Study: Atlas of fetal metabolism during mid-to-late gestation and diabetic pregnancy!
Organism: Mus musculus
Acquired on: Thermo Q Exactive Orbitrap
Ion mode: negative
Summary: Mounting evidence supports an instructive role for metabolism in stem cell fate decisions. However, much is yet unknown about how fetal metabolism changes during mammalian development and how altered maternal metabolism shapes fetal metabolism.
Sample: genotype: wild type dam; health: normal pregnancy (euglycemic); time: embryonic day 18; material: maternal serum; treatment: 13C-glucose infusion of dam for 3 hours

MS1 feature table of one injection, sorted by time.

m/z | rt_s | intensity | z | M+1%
291.1089 | 480 | 2.0e5 | - | -
811.1005 | 480 | 1.8e5 | - | -
145.5381 | 480 | 1.2e5 | - | -
233.1533 | 480 | 7.6e4 | - | -
159.1124 | 480 | 5.1e4 | - | -
291.0326 | 483 | 5.6e5 | 1 | 15
156.0148 | 483 | 5.3e5 | - | -
291.2111 | 483 | 5.2e5 | - | -
941.1691 | 483 | 5.0e5 | 1 | 78
78.2629 | 483 | 4.6e5 | - | -
156.0015 | 483 | 4.3e5 | - | -
627.6109 | 483 | 3.6e5 | 1 | 48
247.0159 | 483 | 3.4e5 | - | -
504.1239 | 483 | 3.1e5 | - | -
247.5169 | 483 | 2.9e5 | - | -
470.0804 | 483 | 2.8e5 | 2 | 88
156.0080 | 483 | 2.4e5 | - | -
256.0537 | 483 | 1.9e5 | - | -
253.0304 | 483 | 1.7e5 | - | -
212.0638 | 483 | 1.5e5 | - | -
155.9934 | 483 | 1.5e5 | - | -
110.0074 | 483 | 1.4e5 | - | -
792.1280 | 483 | 1.3e5 | - | -
793.1295 | 483 | 1.2e5 | - | -
74.0231 | 483 | 1.1e5 | - | -
86.0224 | 483 | 5.7e4 | - | -
335.0331 | 486 | 5.3e5 | - | -
488.1460 | 486 | 5.2e5 | 1 | 47
313.0916 | 486 | 3.0e5 | - | -
222.4828 | 486 | 1.5e5 | - | -
160.0598 | 489 | 3.1e5 | - | -
291.1321 | 489 | 3.0e5 | - | -
242.9954 | 489 | 2.3e5 | - | -
429.9670 | 489 | 1.8e5 | 1 | 11
252.0171 | 489 | 1.7e5 | - | -
428.9666 | 489 | 1.2e5 | - | -
177.0389 | 489 | 1.1e5 | - | -
130.0492 | 489 | 7.6e4 | - | -
184.9320 | 489 | 4.3e4 | - | -
134.0455 | 489 | 3.5e4 | - | -
166.0207 | 493 | 3.9e5 | - | -
607.1289 | 493 | 3.3e5 | 1 | 21
341.9975 | 493 | 2.4e5 | - | -
649.0921 | 493 | 1.2e5 | - | -
275.0450 | 493 | 9.0e4 | - | -
131.0332 | 493 | 8.8e4 | - | -
300.0470 | 493 | 4.9e4 | - | -
223.4851 | 493 | 4.2e4 | - | -
861.1924 | 493 | 3.5e4 | - | -
131.0445 | 493 | 2.3e4 | - | -
176.9917 | 496 | 3.8e5 | 2 | 20
177.9910 | 496 | 2.3e5 | - | -
286.0013 | 496 | 1.9e5 | - | -
150.0381 | 496 | 1.2e5 | - | -
667.0540 | 496 | 1.1e5 | 1 | 69
254.0328 | 496 | 7.5e4 | - | -
236.0761 | 496 | 6.6e4 | - | -
483.1074 | 496 | 6.3e4 | - | -
142.0493 | 496 | 4.9e4 | - | -
199.1686 | 496 | 4.6e4 | - | -
257.0349 | 496 | 3.3e4 | - | -
238.1071 | 496 | 2.4e4 | - | -
171.0759 | 496 | 2.3e4 | - | -
279.2316 | 496 | 2.1e4 | - | -
463.0951 | 499 | 1.2e5 | - | -
263.0086 | 499 | 9.5e4 | - | -
182.9710 | 499 | 8.9e4 | - | -
558.0613 | 499 | 7.6e4 | - | -
176.4950 | 499 | 5.7e4 | - | -
505.0772 | 499 | 5.3e4 | - | -
131.0232 | 499 | 5.2e4 | - | -
143.0332 | 499 | 4.5e4 | - | -
485.0639 | 499 | 4.3e4 | - | -
516.1113 | 499 | 4.0e4 | - | -
257.0434 | 499 | 2.9e4 | - | -
632.1696 | 499 | 2.7e4 | - | -
100.0387 | 499 | 1.8e4 | - | -
274.1033 | 502 | 5.9e5 | 1 | 28
229.0104 | 502 | 2.8e5 | - | -
363.0318 | 502 | 2.2e5 | - | -
381.0422 | 502 | 1.9e5 | 1 | 26
255.0460 | 502 | 1.9e5 | - | -
294.9920 | 502 | 1.4e5 | - | -
182.9365 | 502 | 1.1e5 | - | -
194.0370 | 502 | 1.0e5 | - | -
144.0047 | 502 | 9.8e4 | - | -
80.9731 | 502 | 9.0e4 | - | -
305.0978 | 502 | 7.1e4 | - | -
327.0666 | 502 | 6.2e4 | - | -
373.0633 | 502 | 5.7e4 | - | -
194.0111 | 502 | 5.6e4 | - | -
277.1132 | 502 | 4.9e4 | - | -
293.9962 | 502 | 3.5e4 | - | -
285.9880 | 502 | 2.6e4 | - | -
163.0289 | 502 | 2.2e4 | - | -
173.4951 | 505 | 5.8e5 | - | -
112.0387 | 505 | 4.3e5 | 1 | 13
111.0071 | 505 | 4.3e5 | 1 | 9
190.0163 | 505 | 2.9e5 | - | -
173.9939 | 505 | 2.5e5 | - | -
260.0221 | 505 | 1.9e5 | - | -
341.1072 | 505 | 9.9e4 | - | -
365.0344 | 505 | 9.5e4 | 1 | 32
115.0487 | 505 | 8.8e4 | - | -
190.9897 | 505 | 8.0e4 | - | -
369.9806 | 505 | 7.2e4 | - | -
337.0397 | 505 | 7.2e4 | - | -
83.0122 | 505 | 6.8e4 | - | -
147.0084 | 505 | 6.1e4 | - | -
355.0500 | 505 | 5.4e4 | - | -
191.0274 | 505 | 5.2e4 | - | -
255.0584 | 505 | 5.0e4 | - | -
191.0083 | 505 | 5.0e4 | - | -
425.1027 | 505 | 4.9e4 | - | -
661.0596 | 505 | 4.6e4 | - | -
203.0657 | 505 | 4.3e4 | - | -
312.0066 | 505 | 3.9e4 | - | -
176.0178 | 505 | 3.7e4 | - | -
217.0144 | 505 | 3.6e4 | - | -
195.0319 | 505 | 3.5e4 | - | -
208.9960 | 505 | 3.4e4 | - | -
551.1437 | 505 | 3.1e4 | - | -
218.0292 | 505 | 3.1e4 | - | -
533.1331 | 505 | 2.9e4 | - | -
204.0501 | 505 | 2.8e4 | - | -
289.9939 | 505 | 2.5e4 | - | -
129.0367 | 505 | 2.4e4 | - | -
129.0226 | 505 | 2.3e4 | - | -
501.1185 | 505 | 2.2e4 | - | -
87.0071 | 508 | 4.6e5 | 1 | 6
165.0388 | 508 | 2.6e5 | 1 | 7
85.0279 | 508 | 2.2e5 | - | -
390.9795 | 508 | 2.2e5 | 1 | 15
426.0201 | 508 | 1.5e5 | - | -
313.0027 | 508 | 1.5e5 | - | -
99.0071 | 508 | 1.4e5 | - | -
194.0283 | 508 | 1.3e5 | - | -
427.0513 | 508 | 8.4e4 | - | -
368.9831 | 508 | 7.9e4 | - | -
409.0411 | 508 | 7.1e4 | - | -
404.0645 | 508 | 6.6e4 | - | -
212.0390 | 508 | 6.3e4 | - | -
146.9807 | 508 | 5.9e4 | - | -
197.0383 | 508 | 5.8e4 | - | -
389.9833 | 508 | 5.5e4 | - | -
422.0758 | 508 | 5.0e4 | - | -
147.0223 | 508 | 4.5e4 | - | -
386.0543 | 508 | 4.2e4 | - | -
468.9563 | 508 | 4.0e4 | - | -
371.9724 | 508 | 3.8e4 | - | -
184.8925 | 508 | 3.3e4 | - | -
450.9458 | 508 | 2.2e4 | - | -
215.0493 | 508 | 2.2e4 | - | -
408.9899 | 508 | 2.1e4 | - | -
94.9543 | 508 | 2.1e4 | - | -
312.9036 | 508 | 2.0e4 | - | -
250.1436 | 508 | 1.8e4 | - | -
506.0792 | 508 | 1.8e4 | - | -
210.0270 | 511 | 3.5e5 | 1 | 10
166.0129 | 511 | 2.6e5 | - | -
372.9687 | 511 | 1.4e5 | - | -
260.9975 | 511 | 1.3e5 | - | -
120.0107 | 511 | 1.1e5 | - | -
258.0371 | 511 | 1.0e5 | - | -
122.0230 | 511 | 8.2e4 | - | -
191.0483 | 511 | 7.4e4 | - | -
553.0737 | 511 | 6.3e4 | - | -
191.0095 | 511 | 5.7e4 | - | -
191.0877 | 511 | 5.2e4 | - | -
167.0560 | 511 | 5.1e4 | - | -
130.9969 | 511 | 5.0e4 | - | -
147.0752 | 511 | 4.8e4 | - | -
213.0002 | 511 | 4.6e4 | - | -
174.0503 | 511 | 4.6e4 | - | -
129.0335 | 511 | 3.8e4 | - | -
191.0252 | 511 | 3.8e4 | - | -
208.0450 | 511 | 2.8e4 | - | -
129.0126 | 511 | 2.7e4 | - | -
117.0540 | 511 | 2.4e4 | - | -
151.9828 | 511 | 2.3e4 | - | -
178.0704 | 511 | 1.9e4 | - | -
527.0588 | 511 | 1.8e4 | - | -
245.0112 | 515 | 2.8e5 | 1 | 11
253.0487 | 515 | 2.0e5 | - | -
545.1732 | 515 | 1.6e5 | - | -
563.1837 | 515 | 1.5e5 | - | -
207.0131 | 515 | 1.5e5 | - | -
152.9788 | 515 | 7.5e4 | - | -
73.0279 | 515 | 7.4e4 | - | -
171.0396 | 515 | 7.1e4 | - | -
168.9892 | 515 | 6.8e4 | - | -
569.0507 | 515 | 4.5e4 | - | -
129.9914 | 515 | 4.5e4 | - | -
175.0232 | 515 | 4.4e4 | - | -
361.0160 | 515 | 4.3e4 | - | -
184.0711 | 515 | 4.1e4 | - | -
189.0500 | 515 | 3.9e4 | - | -
521.0543 | 515 | 3.8e4 | - | -
293.0111 | 515 | 3.2e4 | - | -
544.1700 | 515 | 2.9e4 | - | -
152.0449 | 515 | 2.9e4 | - | -
129.0570 | 515 | 2.6e4 | - | -
149.0534 | 515 | 2.3e4 | - | -
161.0074 | 515 | 2.2e4 | - | -
185.0746 | 518 | 4.8e5 | - | -
135.0282 | 518 | 2.4e5 | 1 | 8
352.1441 | 518 | 1.9e5 | - | -
375.1293 | 518 | 1.2e5 | - | -
382.9938 | 518 | 1.2e5 | - | -
364.9831 | 518 | 1.1e5 | - | -
260.9919 | 518 | 1.1e5 | - | -
167.0640 | 518 | 1.1e5 | - | -
229.0920 | 518 | 9.5e4 | - | -
105.0361 | 518 | 8.1e4 | - | -
335.1370 | 518 | 7.3e4 | - | -
357.1022 | 518 | 6.7e4 | - | -
147.0484 | 518 | 6.5e4 | - | -
667.2061 | 518 | 6.1e4 | - | -
251.0024 | 518 | 5.5e4 | - | -
198.9527 | 518 | 4.9e4 | - | -
328.9794 | 518 | 4.8e4 | - | -
123.0467 | 518 | 4.5e4 | - | -
298.0222 | 518 | 4.3e4 | - | -
683.1836 | 518 | 3.9e4 | - | -
291.1197 | 518 | 3.6e4 | - | -
316.0333 | 518 | 3.6e4 | - | -
689.1876 | 518 | 3.2e4 | - | -
355.1518 | 518 | 2.9e4 | - | -
249.0059 | 518 | 2.2e4 | - | -
182.9758 | 518 | 1.4e4 | - | -
100.9839 | 521 | 2.8e5 | - | -
223.0444 | 521 | 8.6e4 | - | -
103.9972 | 521 | 8.2e4 | - | -
189.0026 | 521 | 6.8e4 | - | -
467.9555 | 521 | 5.9e4 | - | -
251.0742 | 521 | 4.7e4 | - | -
375.0249 | 521 | 3.9e4 | - | -
431.0201 | 521 | 3.6e4 | - | -
144.9737 | 521 | 3.6e4 | - | -
94.9914 | 521 | 3.5e4 | - | -
157.0488 | 521 | 3.5e4 | - | -
258.9197 | 521 | 3.4e4 | - | -
182.9789 | 521 | 3.4e4 | - | -
238.1263 | 521 | 2.9e4 | - | -
336.8970 | 521 | 2.8e4 | - | -
206.0451 | 521 | 2.8e4 | - | -
337.0307 | 521 | 2.4e4 | - | -
442.9600 | 521 | 2.3e4 | - | -
140.9763 | 521 | 2.3e4 | - | -
95.0036 | 521 | 2.1e4 | - | -
182.9487 | 521 | 2.0e4 | - | -
274.0014 | 521 | 1.9e4 | - | -
111.0183 | 521 | 1.8e4 | - | -
757.9986 | 521 | 1.8e4 | - | -
166.9558 | 521 | 1.7e4 | - | -
261.0716 | 524 | 5.1e5 | - | -
398.1283 | 524 | 2.5e5 | 1 | 17
239.0328 | 524 | 1.4e5 | - | -
172.9563 | 524 | 1.2e5 | - | -
307.1498 | 524 | 1.1e5 | 1 | 28
313.1698 | 524 | 7.4e4 | - | -
385.0610 | 524 | 6.8e4 | - | -
122.9659 | 524 | 6.7e4 | - | -
259.0117 | 524 | 6.3e4 | - | -
116.0336 | 524 | 6.0e4 | - | -
116.9578 | 524 | 4.8e4 | - | -
182.9447 | 524 | 3.2e4 | - | -
250.0355 | 524 | 3.1e4 | - | -
399.0218 | 524 | 3.1e4 | - | -
276.9304 | 524 | 2.7e4 | - | -
140.0700 | 524 | 2.6e4 | - | -
259.0924 | 524 | 2.4e4 | - | -
629.1018 | 524 | 1.8e4 | - | -
102.0261 | 528 | 2.9e5 | - | -
148.0225 | 528 | 1.7e5 | - | -
229.0104 | 528 | 1.3e5 | - | -
103.0295 | 528 | 1.1e5 | - | -
260.0877 | 528 | 7.5e4 | - | -
403.0721 | 528 | 6.5e4 | - | -
339.0551 | 528 | 4.4e4 | - | -
168.0484 | 528 | 4.0e4 | - | -
113.0227 | 528 | 4.0e4 | - | -
266.0870 | 528 | 2.7e4 | - | -
323.0606 | 528 | 2.5e4 | - | -
310.9986 | 528 | 2.2e4 | - | -
369.0038 | 528 | 1.8e4 | - | -
174.9453 | 531 | 3.0e5 | - | -
242.9899 | 531 | 2.1e5 | - | -
274.1397 | 531 | 1.7e5 | - | -
451.1239 | 531 | 1.5e5 | - | -
237.9873 | 531 | 1.2e5 | - | -
196.0438 | 531 | 8.8e4 | - | -
199.0539 | 531 | 6.3e4 | - | -
503.1592 | 531 | 4.7e4 | - | -
80.9633 | 531 | 4.6e4 | - | -
144.9657 | 531 | 4.5e4 | - | -
334.8779 | 534 | 4.5e5 | - | -
307.0057 | 534 | 2.4e5 | - | -
288.9954 | 534 | 2.1e5 | - | -
291.0110 | 534 | 2.0e5 | - | -
221.0586 | 534 | 2.0e5 | - | -
182.9541 | 534 | 9.0e4 | - | -
524.9812 | 534 | 8.8e4 | - | -
196.8932 | 534 | 7.0e4 | - | -
210.0063 | 534 | 6.0e4 | - | -
504.0085 | 534 | 5.8e4 | - | -
319.0353 | 534 | 4.1e4 | - | -
184.9509 | 534 | 3.2e4 | - | -
112.9839 | 534 | 3.2e4 | - | -
311.1674 | 534 | 2.7e4 | - | -
474.8099 | 534 | 2.5e4 | - | -
139.0053 | 534 | 2.1e4 | - | -
124.0388 | 534 | 1.9e4 | - | -
200.0017 | 534 | 1.6e4 | - | -
412.8801 | 538 | 5.8e5 | - | -
96.9714 | 538 | 3.1e5 | - | -
510.8579 | 538 | 2.7e5 | - | -
432.8542 | 538 | 1.5e5 | - | -
96.9548 | 538 | 1.4e5 | - | -
194.9527 | 538 | 1.2e5 | - | -
96.9724 | 538 | 1.2e5 | - | -
308.0560 | 538 | 1.1e5 | - | -
194.9951 | 538 | 1.0e5 | - | -
525.9393 | 538 | 8.1e4 | - | -
194.9075 | 538 | 6.7e4 | - | -
601.9849 | 538 | 5.7e4 | - | -
176.9417 | 538 | 5.0e4 | - | -
511.8442 | 538 | 3.1e4 | - | -
135.9433 | 538 | 2.6e4 | - | -
205.1583 | 538 | 2.5e4 | - | -
134.9237 | 538 | 2.3e4 | - | -
586.8509 | 541 | 4.0e5 | - | -
136.0222 | 541 | 3.8e5 | - | -
158.9236 | 541 | 3.3e5 | - | -
427.0049 | 541 | 2.1e5 | - | -
684.8274 | 541 | 1.7e5 | - | -
496.8604 | 541 | 1.5e5 | - | -
118.9498 | 541 | 1.5e5 | - | -
178.9385 | 541 | 1.2e5 | - | -
318.8589 | 541 | 1.2e5 | - | -
333.0577 | 541 | 1.0e5 | - | -
398.8842 | 541 | 9.8e4 | - | -
706.8098 | 541 | 8.6e4 | - | -
782.8045 | 541 | 8.5e4 | - | -
300.8487 | 541 | 7.5e4 | - | -
136.9604 | 541 | 7.1e4 | - | -
806.7484 | 541 | 6.4e4 | - | -
804.7818 | 541 | 6.1e4 | - | -
398.8249 | 541 | 5.8e4 | - | -
490.8786 | 541 | 5.5e4 | - | -
624.7977 | 541 | 5.2e4 | - | -
73.2306 | 541 | 4.9e4 | - | -
180.9504 | 541 | 4.4e4 | - | -
416.8350 | 541 | 4.3e4 | - | -
495.8641 | 541 | 4.1e4 | - | -
167.0004 | 541 | 4.1e4 | - | -
708.7730 | 541 | 4.1e4 | - | -
722.7753 | 541 | 3.4e4 | - | -
467.0886 | 541 | 3.3e4 | - | -
732.7182 | 541 | 2.9e4 | - | -
828.7304 | 541 | 2.7e4 | - | -
325.1826 | 541 | 2.3e4 | - | -
185.0802 | 541 | 1.8e4 | - | -
96.9780 | 544 | 5.6e5 | - | -
96.9586 | 544 | 4.5e5 | - | -
140.9156 | 544 | 3.1e5 | - | -
608.8352 | 544 | 1.8e5 | - | -
195.0190 | 544 | 1.5e5 | - | -
122.9051 | 544 | 1.3e5 | - | -
220.8822 | 544 | 1.2e5 | - | -
412.8673 | 544 | 1.2e5 | 1 | 17
238.8929 | 544 | 1.1e5 | - | -
277.0318 | 544 | 9.5e4 | - | -
341.0857 | 544 | 8.8e4 | - | -
336.8691 | 544 | 5.1e4 | - | -
652.7519 | 544 | 4.3e4 | - | -
902.7587 | 544 | 4.2e4 | - | -
186.1120 | 544 | 3.0e4 | - | -
157.0854 | 544 | 3.0e4 | - | -
401.0673 | 544 | 3.0e4 | - | -
424.0472 | 544 | 2.9e4 | - | -
107.0485 | 544 | 2.4e4 | - | -
228.2035 | 544 | 2.1e4 | - | -
151.0382 | 544 | 1.7e4 | - | -
96.9931 | 547 | 3.4e5 | - | -
385.9876 | 547 | 3.4e5 | - | -
510.9915 | 547 | 1.6e5 | 1 | 17
510.8421 | 547 | 1.3e5 | - | -
163.0231 | 547 | 1.1e5 | - | -
487.0346 | 547 | 7.9e4 | - | -
185.9976 | 547 | 7.1e4 | - | -
182.9951 | 547 | 6.5e4 | - | -
128.9907 | 547 | 5.5e4 | - | -
632.7795 | 547 | 5.5e4 | - | -
105.0176 | 547 | 5.4e4 | - | -
259.0210 | 547 | 5.4e4 | - | -
132.9905 | 547 | 5.1e4 | - | -
428.8537 | 547 | 4.0e4 | - | -
730.7527 | 547 | 3.7e4 | - | -
145.1217 | 547 | 2.8e4 | - | -
